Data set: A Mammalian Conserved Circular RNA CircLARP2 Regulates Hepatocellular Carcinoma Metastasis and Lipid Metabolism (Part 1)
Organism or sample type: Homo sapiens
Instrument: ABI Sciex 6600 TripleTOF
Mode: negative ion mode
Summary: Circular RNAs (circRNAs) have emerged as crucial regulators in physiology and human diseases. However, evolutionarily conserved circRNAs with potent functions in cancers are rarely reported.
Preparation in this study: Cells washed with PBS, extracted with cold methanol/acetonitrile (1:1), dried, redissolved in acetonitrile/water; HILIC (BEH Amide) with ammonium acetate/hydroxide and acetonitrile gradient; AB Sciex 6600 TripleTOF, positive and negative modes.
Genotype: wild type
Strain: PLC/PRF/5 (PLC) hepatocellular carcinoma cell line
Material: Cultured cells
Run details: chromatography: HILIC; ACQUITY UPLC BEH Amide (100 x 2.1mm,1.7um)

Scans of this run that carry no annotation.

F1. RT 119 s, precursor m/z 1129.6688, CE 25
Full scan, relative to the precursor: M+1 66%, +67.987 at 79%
strong (>30%): 112.9851
medium (5-30%): 84.8592 130.1777 143.3415 185.7472 394.3437 639.7577

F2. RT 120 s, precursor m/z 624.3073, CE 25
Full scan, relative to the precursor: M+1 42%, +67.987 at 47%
strong (>30%): 102.9561
medium (5-30%): 161.0716 213.8286 349.1273

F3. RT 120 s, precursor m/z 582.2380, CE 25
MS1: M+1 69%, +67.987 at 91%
strong (>30%): 298.0026 357.2811 536.2332
medium (5-30%): 129.0848 179.2046 196.0384 217.1147

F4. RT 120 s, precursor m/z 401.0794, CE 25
strong (>30%): 112.9851 213.8296 313.0993 331.1103 357.0931
medium (5-30%): 134.8636 174.9564 180.9739 213.9404 248.9076 309.6910 329.8405 345.6656

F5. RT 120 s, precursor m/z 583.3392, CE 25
strong (>30%): 174.9560 242.9457 264.8403 310.9342 358.2868 537.2361
medium (5-30%): 127.8532

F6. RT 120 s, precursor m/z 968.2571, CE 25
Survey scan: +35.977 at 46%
strong (>30%): 174.9564 242.9454
medium (5-30%): 301.9050 310.9323 346.0942 547.2035 675.8199 689.9642

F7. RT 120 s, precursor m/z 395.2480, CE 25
strong (>30%): 174.9554 395.2487
medium (5-30%): 81.9581 120.9775 146.9387 190.9290 191.9464 242.9445 343.3801

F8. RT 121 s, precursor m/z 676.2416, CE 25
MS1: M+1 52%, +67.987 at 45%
strong (>30%): 112.9851 562.2459
medium (5-30%): 113.9769 154.0640 174.9561 184.1815 194.1314 236.9492 279.9920 298.0026 301.9023 325.9984 411.2091 465.5641 476.9633

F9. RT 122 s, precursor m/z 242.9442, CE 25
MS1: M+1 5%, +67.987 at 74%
strong (>30%): 174.9560
medium (5-30%): 146.9609

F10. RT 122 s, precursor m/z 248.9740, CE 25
strong (>30%): 112.9850 248.9741
medium (5-30%): 180.9120 180.9232
weak (<5%): 180.9730

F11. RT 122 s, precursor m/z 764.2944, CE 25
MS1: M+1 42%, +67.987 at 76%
strong (>30%): 174.9561
medium (5-30%): 146.9610 242.9437
weak (<5%): 84.9877 187.0964 215.1072 215.1270 260.0023 323.9299 527.4185 528.0428 584.0541

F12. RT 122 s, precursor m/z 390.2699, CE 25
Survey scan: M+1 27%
strong (>30%): 390.2702
weak (<5%): 174.9561 191.9454 214.1012 219.0546 219.0776

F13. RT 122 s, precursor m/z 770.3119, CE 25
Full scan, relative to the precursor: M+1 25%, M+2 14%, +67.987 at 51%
strong (>30%): 112.9851
medium (5-30%): 213.7286 724.4279
weak (<5%): 82.7608 110.2892 157.8046

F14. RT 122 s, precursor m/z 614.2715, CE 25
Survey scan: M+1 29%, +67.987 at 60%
strong (>30%): 281.2497 478.2959
medium (5-30%): 112.9855 196.0383 199.0158 251.0908 445.9185 447.7561 532.1578 546.2771 576.5414

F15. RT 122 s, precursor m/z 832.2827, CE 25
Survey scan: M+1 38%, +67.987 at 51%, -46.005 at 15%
strong (>30%): 174.9561 242.9443
medium (5-30%): 214.0803 301.9061 305.2520 638.2814 672.8882

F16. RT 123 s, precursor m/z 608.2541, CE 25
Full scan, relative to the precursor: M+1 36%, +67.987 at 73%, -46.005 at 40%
strong (>30%): 112.9852 298.0024 562.2477
medium (5-30%): 92.0299 164.9289 196.0383 279.9933 323.6662 401.1805 445.1700

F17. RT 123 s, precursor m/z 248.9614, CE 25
strong (>30%): 112.9850
medium (5-30%): 180.9120 180.9236
weak (<5%): 136.9317 180.9731

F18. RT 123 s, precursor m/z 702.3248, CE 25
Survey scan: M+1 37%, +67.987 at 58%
strong (>30%): 112.9851
medium (5-30%): 180.9740 213.9405 213.9654
weak (<5%): 188.7835 229.1120 645.0721

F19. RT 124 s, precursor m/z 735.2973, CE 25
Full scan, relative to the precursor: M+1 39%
strong (>30%): 214.8104 214.8293 599.3247
medium (5-30%): 75.8708 129.3013 389.5210

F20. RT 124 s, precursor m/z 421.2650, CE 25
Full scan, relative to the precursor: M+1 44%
strong (>30%): 216.9457 421.2649
medium (5-30%): 96.9592 99.0436 148.9575 165.1720 174.9565 261.3103 277.8898 284.9334

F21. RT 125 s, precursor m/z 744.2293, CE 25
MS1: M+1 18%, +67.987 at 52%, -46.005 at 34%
strong (>30%): 112.9853 174.9559 301.9095 304.9398 325.9966 372.9260 411.2094 562.2498 630.2375
medium (5-30%): 350.0524

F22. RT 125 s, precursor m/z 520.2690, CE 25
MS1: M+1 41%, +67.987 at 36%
strong (>30%): 255.2334 452.2817
medium (5-30%): 112.9850 122.0462 174.9557 206.9035 304.9152 474.2194 479.1778

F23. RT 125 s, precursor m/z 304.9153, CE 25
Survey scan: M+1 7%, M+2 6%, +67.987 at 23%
strong (>30%): 174.9561
medium (5-30%): 146.9609
weak (<5%): 304.9153

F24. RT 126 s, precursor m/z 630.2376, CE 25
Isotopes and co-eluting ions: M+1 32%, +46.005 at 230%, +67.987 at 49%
strong (>30%): 325.9974 562.2488
medium (5-30%): 128.9324 196.0375 228.1980 236.9488 264.0784 279.9922 281.2482 298.0015 304.9371 328.8785 411.2076 478.2986

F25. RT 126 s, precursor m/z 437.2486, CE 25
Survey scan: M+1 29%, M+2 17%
strong (>30%): 152.9953 164.9277 174.9561 214.1107 232.9163
medium (5-30%): 214.0910 216.9424 301.9021

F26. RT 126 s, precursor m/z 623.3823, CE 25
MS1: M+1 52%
strong (>30%): 145.9819 152.0607 217.9404 533.3156

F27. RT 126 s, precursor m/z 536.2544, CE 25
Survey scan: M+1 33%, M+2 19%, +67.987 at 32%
strong (>30%): 281.2499 478.2973
medium (5-30%): 196.0394 301.9007 536.2544

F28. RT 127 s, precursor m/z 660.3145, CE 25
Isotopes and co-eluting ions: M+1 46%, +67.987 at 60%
strong (>30%): 112.9851
medium (5-30%): 130.9850 214.8613 304.9129 318.6568 348.3778 546.2699 640.3441

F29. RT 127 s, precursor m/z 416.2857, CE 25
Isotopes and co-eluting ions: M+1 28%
strong (>30%): 416.2859
medium (5-30%): 213.9211 280.9213 301.9060

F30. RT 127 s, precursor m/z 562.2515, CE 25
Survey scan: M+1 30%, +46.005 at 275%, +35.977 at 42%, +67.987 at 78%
strong (>30%): 196.0384 562.2490
medium (5-30%): 78.9583 164.9277 223.9668 279.9930 281.2504 298.0036 401.1779 445.1691 478.2945
weak (<5%): 204.7766 215.7830 219.0226 477.3914
